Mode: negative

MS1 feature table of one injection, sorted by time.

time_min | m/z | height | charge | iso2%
11.38 | 205.839 | 9.1e0 | - | -
11.39 | 100.931 | 2.9e1 | - | -
11.39 | 216.846 | 9.1e0 | - | -
11.39 | 150.900 | 8.9e0 | - | -
11.39 | 143.994 | 3.0e0 | - | -
11.40 | 405.265 | 1.9e1 | - | -
11.40 | 201.795 | 5.1e0 | - | -
11.41 | 122.894 | 5.1e0 | - | -
11.42 | 183.011 | 1.2e1 | - | -
11.42 | 112.979 | 1.0e1 | - | -
11.43 | 199.802 | 2.0e1 | - | -
11.43 | 206.973 | 1.2e1 | - | -
11.43 | 145.929 | 9.1e0 | - | -
11.43 | 118.905 | 5.3e0 | - | -
11.44 | 162.838 | 3.5e1 | - | -
11.45 | 174.833 | 1.3e1 | - | -
11.45 | 151.876 | 8.1e0 | - | -
11.45 | 206.824 | 6.1e0 | - | -
11.47 | 102.947 | 2.2e1 | - | -
11.47 | 114.932 | 9.1e0 | - | -
11.48 | 199.809 | 2.0e1 | - | -
11.49 | 170.830 | 2.5e1 | - | -
11.49 | 206.974 | 1.6e1 | - | -
11.50 | 127.872 | 2.6e1 | - | -
11.52 | 146.941 | 9.2e0 | - | -
11.52 | 153.866 | 7.1e0 | - | -
11.52 | 173.874 | 6.1e0 | - | -
11.53 | 100.932 | 2.6e1 | - | -
11.53 | 183.016 | 1.6e1 | - | -
11.53 | 159.863 | 1.0e1 | - | -
11.53 | 103.923 | 9.1e0 | - | -
11.53 | 137.008 | 3.9e1 | - | -
11.55 | 172.826 | 2.1e1 | - | -
11.55 | 118.988 | 8.9e0 | - | -
11.56 | 117.927 | 2.7e1 | - | -
11.57 | 155.864 | 6.1e0 | - | -
11.58 | 160.845 | 3.1e1 | - | -
11.59 | 207.837 | 1.2e1 | - | -
11.59 | 123.898 | 6.1e0 | - | -
11.59 | 195.809 | 2.8e1 | - | -
11.60 | 162.843 | 3.0e1 | - | -
11.60 | 174.823 | 7.1e0 | - | -
11.61 | 134.894 | 2.5e1 | - | -
11.64 | 266.157 | 1.1e1 | - | -
11.64 | 208.826 | 8.1e0 | - | -
11.64 | 189.852 | 5.1e0 | - | -
11.64 | 162.838 | 2.3e1 | - | -
11.65 | 187.854 | 8.1e0 | - | -
11.70 | 159.868 | 1.8e1 | - | -
11.70 | 118.989 | 7.9e0 | - | -
11.70 | 102.946 | 2.1e1 | - | -
11.70 | 206.968 | 1.5e1 | - | -
11.70 | 186.844 | 5.1e0 | - | -
11.71 | 103.924 | 9.4e0 | - | -
11.71 | 188.849 | 4.1e0 | - | -
11.72 | 134.897 | 2.0e1 | - | -
11.72 | 141.870 | 1.7e1 | - | -
11.72 | 162.979 | 1.5e1 | - | -
11.72 | 172.865 | 1.2e1 | - | -
11.72 | 205.827 | 7.4e0 | - | -
11.72 | 101.929 | 6.1e0 | - | -
11.73 | 182.858 | 5.1e0 | - | -
11.73 | 128.931 | 4.1e0 | - | -
11.75 | 125.875 | 2.9e1 | - | -
11.75 | 405.268 | 2.0e1 | - | -
11.75 | 168.838 | 2.0e1 | - | -
11.75 | 485.276 | 1.8e1 | - | -
11.75 | 112.987 | 1.2e1 | - | -
11.75 | 123.897 | 4.1e0 | - | -
11.76 | 112.981 | 6.1e0 | - | -
11.77 | 297.151 | 1.4e1 | - | -
11.77 | 143.861 | 6.1e0 | - | -
11.78 | 125.926 | 1.7e1 | - | -
11.79 | 136.890 | 1.1e1 | - | -
11.80 | 183.014 | 1.5e1 | - | -
11.80 | 146.940 | 1.3e1 | - | -
11.80 | 207.835 | 9.1e0 | - | -
11.81 | 172.828 | 2.4e1 | - | -
11.81 | 143.981 | 5.1e0 | - | -
11.84 | 100.934 | 2.3e1 | - | -
11.85 | 164.838 | 1.5e1 | - | -
11.85 | 187.972 | 1.1e1 | - | -
11.85 | 123.901 | 9.3e0 | - | -
11.85 | 143.860 | 7.1e0 | - | -
11.86 | 170.836 | 2.9e1 | - | -
11.86 | 160.838 | 2.0e1 | - | -
11.86 | 189.856 | 6.1e0 | - | -
11.86 | 100.930 | 2.7e1 | - | -
11.86 | 199.797 | 1.5e1 | - | -
11.86 | 118.924 | 9.3e0 | - | -
11.87 | 103.919 | 7.1e0 | - | -
11.87 | 406.261 | 4.1e0 | - | -
11.88 | 170.830 | 2.5e1 | - | -
11.88 | 125.930 | 1.2e1 | - | -
11.90 | 199.801 | 1.6e1 | - | -
11.90 | 118.996 | 9.1e0 | - | -
11.91 | 127.869 | 2.5e1 | - | -
11.91 | 141.869 | 1.1e1 | - | -
11.92 | 112.984 | 9.1e0 | - | -
11.92 | 743.486 | 7.1e0 | - | -
11.93 | 125.875 | 2.6e1 | - | -
11.93 | 177.839 | 4.1e0 | - | -
11.94 | 170.834 | 3.2e1 | - | -
11.94 | 206.972 | 1.6e1 | - | -
11.94 | 162.985 | 1.1e1 | - | -
11.95 | 162.836 | 2.6e1 | - | -
11.95 | 122.891 | 6.1e0 | - | -
11.96 | 153.876 | 7.6e0 | - | -
11.96 | 180.846 | 5.1e0 | - | -
11.96 | 272.788 | 5.1e0 | - | -
11.97 | 118.926 | 1.1e1 | - | -
11.97 | 405.267 | 2.3e1 | - | -
11.97 | 485.286 | 1.8e1 | - | -
11.97 | 118.989 | 7.9e0 | - | -
11.98 | 114.932 | 1.1e1 | - | -
12.00 | 160.844 | 3.6e1 | - | -
12.00 | 125.871 | 2.7e1 | - | -
12.00 | 172.829 | 2.5e1 | - | -
12.00 | 178.972 | 1.0e1 | - | -
12.00 | 153.870 | 8.1e0 | - | -
12.01 | 197.805 | 3.7e1 | - | -
12.01 | 164.834 | 1.3e1 | - | -
12.01 | 141.867 | 1.0e1 | - | -
12.03 | 151.874 | 6.1e0 | - | -
12.04 | 102.946 | 2.0e1 | - | -
12.04 | 114.934 | 1.4e1 | - | -
12.05 | 183.008 | 1.5e1 | - | -
12.05 | 113.929 | 6.1e0 | - | -
12.06 | 125.874 | 2.8e1 | - | -
12.06 | 172.834 | 2.2e1 | - | -
12.06 | 136.892 | 1.6e1 | - | -
12.06 | 118.993 | 7.1e0 | - | -
12.08 | 405.266 | 2.2e1 | - | -
12.08 | 125.932 | 1.2e1 | - | -
12.09 | 145.929 | 1.0e1 | - | -
12.09 | 198.861 | 3.0e0 | - | -
12.10 | 112.985 | 1.1e1 | - | -
12.10 | 187.978 | 8.1e0 | - | -
12.10 | 486.277 | 7.1e0 | - | -
12.11 | 162.840 | 2.5e1 | - | -
12.11 | 162.978 | 1.4e1 | - | -
12.12 | 172.830 | 2.2e1 | - | -
12.12 | 311.161 | 1.6e1 | - | -
12.12 | 159.868 | 1.2e1 | - | -
12.13 | 137.008 | 3.4e1 | - | -
12.13 | 199.851 | 1.0e1 | - | -
12.13 | 183.011 | 1.0e1 | - | -
12.13 | 103.919 | 6.1e0 | - | -
12.14 | 117.927 | 3.2e1 | - | -
12.14 | 485.275 | 2.2e1 | - | -
12.14 | 112.977 | 4.7e0 | - | -
12.14 | 118.013 | 4.1e0 | - | -
12.14 | 168.839 | 1.9e1 | - | -
12.14 | 199.801 | 1.9e1 | - | -
12.14 | 381.230 | 7.1e0 | - | -
12.15 | 160.843 | 2.5e1 | - | -
12.15 | 293.176 | 6.1e0 | - | -
12.17 | 195.813 | 2.7e1 | - | -
12.17 | 262.857 | 7.0e0 | - | -
12.18 | 197.811 | 2.3e1 | - | -
12.18 | 174.864 | 1.1e1 | - | -
12.19 | 127.870 | 1.8e1 | - | -
12.19 | 206.972 | 1.5e1 | - | -
12.19 | 102.948 | 1.5e1 | - | -
12.19 | 125.928 | 1.4e1 | - | -
12.19 | 144.923 | 1.3e1 | - | -
12.20 | 199.854 | 1.2e1 | - | -
12.21 | 142.938 | 3.0e0 | - | -
12.22 | 168.837 | 2.6e1 | - | -
12.22 | 485.278 | 2.4e1 | - | -
12.24 | 117.930 | 2.7e1 | - | -
12.25 | 125.874 | 2.4e1 | - | -
12.25 | 162.841 | 2.2e1 | - | -
12.25 | 197.807 | 3.0e1 | - | -
12.27 | 134.894 | 2.7e1 | - | -
12.29 | 183.016 | 1.0e1 | - | -
12.29 | 141.867 | 8.0e0 | - | -
12.30 | 162.986 | 1.4e1 | - | -
12.30 | 123.900 | 5.1e0 | - | -
12.30 | 182.860 | 5.1e0 | - | -
12.32 | 136.890 | 1.4e1 | - | -
12.32 | 164.838 | 9.1e0 | - | -
12.33 | 206.967 | 1.2e1 | - | -
12.33 | 178.976 | 9.7e0 | - | -
12.34 | 179.840 | 1.2e1 | - | -
12.34 | 176.827 | 4.8e0 | - | -
12.35 | 160.842 | 2.6e1 | - | -
12.35 | 199.848 | 1.2e1 | - | -
12.36 | 134.890 | 2.9e1 | - | -
12.36 | 325.182 | 8.9e0 | - | -
12.37 | 381.243 | 8.1e0 | - | -
12.37 | 118.899 | 5.1e0 | - | -
12.38 | 117.927 | 3.0e1 | - | -
12.38 | 162.980 | 8.1e0 | - | -
12.39 | 207.834 | 9.1e0 | - | -
12.40 | 265.143 | 1.2e1 | - | -
12.40 | 103.921 | 1.0e1 | - | -
12.41 | 160.841 | 2.4e1 | - | -
12.41 | 123.900 | 5.1e0 | - | -
12.42 | 153.867 | 8.1e0 | - | -
